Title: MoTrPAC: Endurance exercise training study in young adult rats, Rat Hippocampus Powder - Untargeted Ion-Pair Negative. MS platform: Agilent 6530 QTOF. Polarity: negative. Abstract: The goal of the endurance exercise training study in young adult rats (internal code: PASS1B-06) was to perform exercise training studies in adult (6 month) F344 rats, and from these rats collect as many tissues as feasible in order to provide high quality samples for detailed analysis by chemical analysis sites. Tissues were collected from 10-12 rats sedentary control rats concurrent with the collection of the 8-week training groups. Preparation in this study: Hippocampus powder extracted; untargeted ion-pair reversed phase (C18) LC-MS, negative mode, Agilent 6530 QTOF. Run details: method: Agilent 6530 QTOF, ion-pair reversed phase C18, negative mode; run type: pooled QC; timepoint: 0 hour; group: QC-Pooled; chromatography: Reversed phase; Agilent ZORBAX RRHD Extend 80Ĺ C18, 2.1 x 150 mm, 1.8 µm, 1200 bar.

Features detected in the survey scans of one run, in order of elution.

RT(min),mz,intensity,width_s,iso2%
8.49,463.993,1.0e3,7,-
8.51,504.046,3.6e3,13,-
8.51,1059.157,3.5e3,9,-
8.51,1013.164,3.4e3,9,-
8.51,63.455,3.3e3,9,-
8.51,730.119,2.3e3,11,-
8.51,61.777,2.3e3,7,-
8.51,62.385,1.5e3,7,-
8.51,91.701,1.4e3,6,-
8.51,443.987,1.4e3,9,-
8.51,127.432,1.3e3,6,-
8.51,81.931,1.3e3,6,-
8.51,63.024,1.3e3,4,-
8.51,1076.179,1.2e3,13,-
8.51,472.087,1.2e3,9,-
8.51,93.863,1.1e3,8,-
8.51,62.813,9.9e2,6,-
8.53,60.010,3.3e3,6,-
8.53,61.115,3.1e3,6,-
8.53,60.038,3.0e3,7,-
8.53,61.617,2.6e3,8,-
8.53,60.064,2.5e3,5,-
8.53,79.208,2.2e3,5,-
8.53,61.856,2.1e3,8,-
8.53,61.221,2.0e3,8,-
8.53,102.173,2.0e3,6,-
8.53,80.446,1.9e3,6,-
8.53,89.744,1.9e3,5,-
8.53,91.795,1.8e3,6,-
8.53,79.150,1.7e3,5,-
8.53,79.385,1.7e3,6,-
8.53,410.055,1.7e3,10,-
8.53,62.175,1.6e3,7,-
8.53,100.679,1.5e3,6,-
8.53,63.616,1.4e3,7,-
8.53,100.873,1.4e3,4,-
8.53,63.135,1.3e3,6,-
8.53,102.238,1.3e3,5,-
8.53,102.109,1.3e3,5,-
8.53,211.002,1.3e3,5,-
8.53,125.728,1.3e3,6,-
8.53,590.088,1.1e3,11,-
8.53,80.743,1.1e3,4,-
8.53,51.227,1.0e3,6,-
8.54,59.881,4.0e3,6,-
8.54,79.327,2.9e3,6,-
8.54,361.075,2.9e3,11,-
8.54,60.117,2.8e3,7,-
8.54,78.961,2.7e3,9,-
8.54,59.909,2.6e3,6,-
8.54,61.696,2.6e3,8,-
8.54,80.566,2.3e3,6,-
8.54,885.624,2.1e3,9,-
8.54,793.047,2.0e3,11,-
8.54,80.624,1.9e3,5,-
8.54,89.837,1.9e3,6,-
8.54,100.808,1.7e3,5,-
8.54,80.506,1.7e3,6,-
8.54,62.015,1.6e3,7,-
8.54,80.686,1.5e3,6,-
8.54,81.813,1.5e3,8,-
8.54,89.650,1.4e3,7,-
8.54,91.887,1.4e3,9,-
8.54,507.018,1.3e3,13,-
8.54,60.955,1.2e3,4,-
8.54,60.590,1.1e3,4,-
8.54,107.631,1.0e3,4,-
8.56,1096.103,3.3e3,12,-
8.56,61.063,3.3e3,6,-
8.56,59.802,2.7e3,8,-
8.56,59.854,2.3e3,5,-
8.56,310.927,2.2e3,8,-
8.56,62.282,2.1e3,7,-
8.56,61.010,2.0e3,6,-
8.56,792.090,2.0e3,11,-
8.56,63.294,1.8e3,8,-
8.56,81.872,1.7e3,6,-
8.56,60.748,1.4e3,7,-
8.56,61.379,1.3e3,6,-
8.56,124.457,1.3e3,5,-
8.56,61.739,1.3e3,7,-
8.56,90.767,1.2e3,5,-
8.56,60.906,1.2e3,6,-
8.56,96.970,1.2e3,16,-
8.56,91.981,1.0e3,6,-
8.58,1065.169,3.8e3,11,-
8.58,1160.138,3.3e3,11,-
8.58,368.039,3.1e3,11,-
8.58,576.075,3.1e3,11,-
8.58,899.625,2.4e3,11,-
8.58,61.537,2.0e3,8,-
8.58,62.227,2.0e3,7,-
8.58,1063.670,1.9e3,10,-
8.58,63.374,1.5e3,7,-
8.58,60.824,1.4e3,6,-
8.58,905.126,1.3e3,7,-
8.58,64.262,1.2e3,6,-
8.58,64.100,1.1e3,8,-
8.58,511.065,1.0e3,14,-
8.58,66.950,1.0e3,4,-
8.58,1069.673,9.9e2,8,-
8.59,606.086,3.5e3,16,-
8.59,794.060,3.2e3,13,-
8.59,1081.143,3.0e3,6,-
8.59,581.117,2.6e3,6,-
8.59,1080.138,2.1e3,11,-
8.59,670.092,1.7e3,16,-
8.59,65.234,1.4e3,10,-
8.59,65.395,1.4e3,7,-
8.59,466.013,1.3e3,12,-
8.59,1140.102,1.3e3,10,-
8.59,1122.131,1.2e3,5,-
8.59,52.854,1.2e3,8,-
8.59,56.246,1.2e3,9,-
8.59,67.032,1.1e3,8,-
8.59,1017.157,1.1e3,8,-
8.59,1074.657,1.1e3,5,-
8.59,907.612,1.1e3,6,-
8.61,526.028,4.1e3,14,-
8.61,731.078,2.8e3,10,-
8.61,1182.122,2.5e3,9,-
8.61,1084.646,2.1e3,6,-
8.61,819.084,1.8e3,16,-
8.61,453.016,1.3e3,11,-
8.63,1100.119,4.0e3,10,27
8.63,915.109,3.8e3,6,-
8.63,532.043,3.1e3,12,-
8.63,1106.125,2.9e3,6,-
8.63,627.113,2.0e3,4,-
8.63,816.049,1.9e3,13,-
8.63,1118.082,1.8e3,7,-
8.63,685.135,1.6e3,5,-
8.63,927.109,1.5e3,12,-
8.63,507.025,1.5e3,8,-
8.63,509.995,1.5e3,5,-
8.63,586.048,1.2e3,10,-
8.64,513.037,3.6e3,10,-
8.64,1163.105,3.2e3,8,-
8.64,516.011,2.6e3,14,-
8.64,937.090,2.3e3,7,-
8.64,608.029,1.9e3,10,-
8.64,835.058,1.7e3,9,-
8.64,529.003,1.6e3,9,-
8.64,879.037,1.5e3,8,-
8.64,614.046,1.4e3,12,-
8.64,537.992,1.3e3,11,-
8.64,1191.098,1.0e3,6,-
8.64,653.022,9.9e2,6,-
8.66,885.055,2.6e3,12,-
8.66,568.046,2.4e3,6,-
8.66,1011.309,2.3e3,11,-
8.66,535.018,2.2e3,12,-
8.66,1185.094,1.7e3,7,-
8.66,611.003,9.9e2,11,-
8.69,600.988,1.1e3,20,-
8.71,970.033,1.3e3,11,-
8.74,130.945,1.9e3,15,-
8.81,608.099,1.1e3,4,-
8.81,685.965,1.0e3,15,-
8.83,390.134,2.1e3,9,-
8.83,737.197,1.3e3,7,-
8.83,610.149,1.1e3,9,-
8.86,463.012,1.3e3,18,-
8.91,580.139,1.3e3,13,-
8.94,632.101,1.9e3,6,-
8.94,675.106,1.4e3,4,-
8.96,602.092,3.1e3,7,-
8.96,444.145,1.3e3,7,-
8.98,962.183,3.7e3,4,-
8.98,1002.172,3.4e3,6,-
8.98,671.077,2.1e3,3,-
8.98,569.175,2.0e3,5,-
8.98,871.174,1.5e3,11,-
8.98,731.100,1.4e3,4,-
8.98,682.181,1.4e3,5,-
8.98,996.173,1.3e3,8,-
8.98,619.154,1.3e3,6,-
8.99,960.209,3.8e3,12,-
8.99,844.359,2.6e3,10,-
8.99,556.147,1.7e3,4,-
8.99,506.158,1.1e3,5,-
8.99,1092.255,1.1e3,11,-
9.01,306.077,1.8e3,10,-
9.01,1091.254,1.5e3,10,-
9.01,928.210,1.3e3,11,-
9.03,607.094,1.5e3,9,-
9.04,63.162,1.4e3,6,-
9.04,482.101,1.3e3,9,-
9.04,668.067,1.0e3,9,-
9.06,261.073,2.3e3,7,-
9.06,917.221,2.1e3,8,-
9.06,1090.754,1.4e3,9,-
9.06,63.805,1.1e3,4,-
9.08,669.062,1.5e3,11,-
9.08,1055.271,1.1e3,6,-
9.08,63.001,1.0e3,8,-
9.09,275.090,2.1e3,7,-
9.09,247.059,1.4e3,8,-
9.09,929.211,1.1e3,9,-
9.09,802.312,1.0e3,11,-
9.11,1007.240,1.9e3,7,-
9.11,1166.275,1.9e3,7,-
9.11,661.129,1.8e3,7,-
9.11,395.086,1.2e3,7,-
9.11,895.200,1.1e3,5,-
9.13,667.065,2.2e3,12,-
9.13,1002.171,1.8e3,6,-
9.13,974.203,1.6e3,15,-
9.13,881.194,1.3e3,4,-
9.13,795.181,1.1e3,6,-
9.14,677.091,1.1e3,6,-
9.16,743.187,3.3e3,9,30
9.16,497.102,1.5e3,10,-
9.16,966.217,1.2e3,5,47
9.16,740.083,1.1e3,5,-
9.16,1148.218,9.7e2,5,-
9.18,117.020,3.0e3,8,-
9.18,279.010,1.9e3,5,-
9.18,397.038,1.3e3,7,-
9.19,146.966,4.1e3,11,-
9.19,866.142,2.6e3,8,-
9.19,1040.039,1.6e3,50,-
9.21,206.031,1.1e3,9,-
9.21,350.038,9.8e2,4,-
9.23,320.062,4.0e3,6,-
9.23,718.147,1.9e3,6,-
9.23,501.030,1.7e3,4,-
9.23,443.047,1.6e3,6,-
9.23,564.062,1.4e3,7,-
9.23,769.089,1.3e3,6,-
9.23,304.063,1.1e3,7,-
9.23,739.202,1.1e3,8,-
9.23,333.076,9.8e2,6,-
9.24,654.082,3.8e3,4,-
9.24,843.134,3.7e3,4,-
9.24,557.094,2.8e3,6,-
9.24,887.099,2.5e3,4,-
9.24,768.127,2.4e3,6,-
9.24,676.064,2.2e3,5,-
9.24,264.073,2.1e3,5,-
9.24,1076.156,2.0e3,5,-
9.24,1098.135,1.6e3,5,-
9.24,909.083,1.3e3,5,-
9.24,888.122,1.3e3,8,-
9.24,1054.170,1.1e3,5,-
9.24,1071.165,1.1e3,4,-
9.24,860.126,1.1e3,6,-
9.24,1099.156,1.1e3,7,-
9.26,1077.178,2.9e3,7,-
9.26,236.024,2.7e3,6,-
9.26,421.066,2.5e3,6,-
9.26,415.113,2.5e3,5,-
9.26,471.087,1.2e3,9,-
9.28,1079.176,3.7e3,5,18
9.28,868.141,2.9e3,5,-
9.28,61.990,2.7e3,6,-
9.28,1101.155,1.8e3,4,-
9.28,558.074,1.1e3,6,-
9.29,859.069,2.8e3,3,-
9.29,1048.125,2.4e3,4,-
9.29,322.045,1.8e3,6,-
9.29,717.124,1.6e3,4,-
9.29,346.126,1.4e3,5,-
9.29,711.102,1.1e3,6,-
9.31,798.066,4.2e3,4,-
9.31,820.047,2.6e3,4,-
9.31,713.177,2.1e3,6,-
9.32,672.008,2.1e3,4,-
9.32,663.016,1.2e3,4,-
9.32,952.128,1.2e3,4,-
9.32,951.133,1.2e3,6,-
9.32,973.112,1.0e3,4,-
9.34,133.014,3.5e3,4,-
9.34,1175.067,3.3e3,7,19
9.34,912.110,1.8e3,6,-
9.36,1177.199,2.3e3,8,-
9.36,1054.017,2.1e3,4,-
9.36,664.973,1.5e3,6,-
9.36,1197.050,1.4e3,7,-
9.37,787.111,3.2e3,3,-
9.37,981.083,2.3e3,9,-
9.37,810.164,1.7e3,4,-
9.37,778.047,1.3e3,8,-
9.37,1010.079,1.2e3,7,-
9.41,996.119,1.1e3,7,-
9.42,994.117,2.8e3,5,-
9.42,819.072,2.8e3,7,-
9.42,932.160,1.9e3,6,-
9.42,1016.098,1.6e3,8,-
9.42,224.024,1.4e3,6,-
9.42,913.109,1.3e3,8,-
9.42,935.095,1.0e3,4,-
9.44,386.034,2.6e3,6,-
9.44,563.087,2.1e3,13,-
9.44,993.112,1.9e3,5,-
9.44,954.137,1.9e3,8,26
9.44,755.110,1.8e3,7,-
9.44,953.132,1.8e3,11,-
9.44,976.116,1.6e3,10,-
9.44,931.160,1.6e3,7,-
9.44,614.130,1.5e3,6,-
9.46,1022.113,3.1e3,13,-
9.46,325.072,3.0e3,6,-
9.46,284.088,1.6e3,6,-
9.46,580.057,1.4e3,10,69
9.46,975.113,1.2e3,10,-
9.46,209.030,1.1e3,6,-
9.46,890.133,1.1e3,13,-
9.47,302.099,4.1e3,8,-
9.47,742.114,2.3e3,7,-
9.47,752.075,1.0e3,8,-
9.47,477.146,1.0e3,6,-
9.49,521.105,3.1e3,11,-
9.49,499.128,1.9e3,7,-
9.49,615.087,1.3e3,7,-
9.49,546.107,1.2e3,9,-
9.51,1095.045,4.3e3,14,-
9.51,387.043,2.1e3,8,-
9.51,1017.121,1.3e3,4,-
9.51,1195.149,1.2e3,7,-
9.52,584.067,4.2e3,9,-
9.52,807.088,3.0e3,7,-
9.52,410.046,2.4e3,5,-
9.52,585.084,1.6e3,5,-
9.52,505.060,1.5e3,9,-
9.52,481.051,1.4e3,6,-
9.52,543.088,1.4e3,9,-
9.52,790.115,1.4e3,5,-
9.52,915.164,1.1e3,6,-
9.52,998.098,1.0e3,4,-
9.54,781.097,3.6e3,6,-
9.54,984.140,3.3e3,5,-
9.54,1000.113,2.1e3,5,-
9.54,1004.115,2.0e3,7,-
9.54,999.124,1.9e3,5,-
9.54,977.143,1.9e3,6,29
9.54,1028.107,1.8e3,6,-
9.54,130.051,1.7e3,10,-
9.54,1177.155,1.6e3,8,-
9.54,1023.117,1.4e3,16,-
9.54,667.077,1.3e3,11,-
9.54,688.057,1.3e3,11,-
9.54,935.136,1.1e3,10,-
9.54,1026.099,1.1e3,11,-
9.54,759.110,1.1e3,8,-
9.54,385.086,1.1e3,6,-
9.54,544.086,1.1e3,11,-
9.56,415.036,2.3e3,8,-
9.56,314.018,2.0e3,7,-
9.56,388.064,1.9e3,7,-
9.56,708.105,1.7e3,7,-
9.56,693.106,1.7e3,7,-
9.56,612.064,1.6e3,5,-
9.56,1001.130,1.1e3,4,-
9.56,88.041,1.1e3,5,-
9.57,456.049,2.4e3,6,-
9.57,467.090,2.3e3,6,-
9.57,629.100,1.6e3,9,-
9.57,600.087,1.5e3,9,-
9.57,610.057,1.1e3,7,-
9.59,683.080,1.2e3,13,-
9.59,415.096,1.2e3,8,-
9.59,633.124,1.1e3,6,-
9.59,671.124,1.0e3,10,-
9.61,618.086,3.3e3,8,-
9.61,509.102,2.4e3,6,-
9.61,427.098,1.8e3,5,-
9.61,755.095,1.5e3,6,-
9.61,764.131,1.3e3,10,-
9.61,396.055,1.3e3,6,-
9.62,643.042,2.1e3,5,-
9.64,810.051,4.2e3,5,-
9.64,682.128,3.4e3,11,-
9.64,1117.135,2.8e3,5,31
9.64,1040.052,2.6e3,6,-
9.64,834.090,2.5e3,8,-
9.64,856.072,2.3e3,4,-
9.64,157.012,1.6e3,6,-
9.64,755.022,1.5e3,4,-
9.64,832.034,1.5e3,5,-
9.64,510.105,1.3e3,10,-
9.64,1062.036,1.3e3,5,-
9.64,1140.120,1.2e3,9,-
9.64,818.080,1.2e3,4,-
9.64,985.014,1.2e3,14,-
9.64,576.064,1.1e3,8,-
9.64,306.940,1.1e3,4,-
9.66,566.123,3.8e3,9,-
9.66,228.997,3.0e3,8,-
9.66,483.040,2.8e3,3,-
9.66,275.018,2.6e3,6,-
9.66,580.047,2.4e3,8,-
9.66,1040.042,2.3e3,10,-
9.66,710.987,1.9e3,5,-
9.66,718.089,1.6e3,9,-
9.66,404.045,1.5e3,6,-
9.66,480.983,1.4e3,4,-
9.66,689.007,1.4e3,4,-
9.66,906.124,1.3e3,10,-
9.66,574.060,1.2e3,10,-
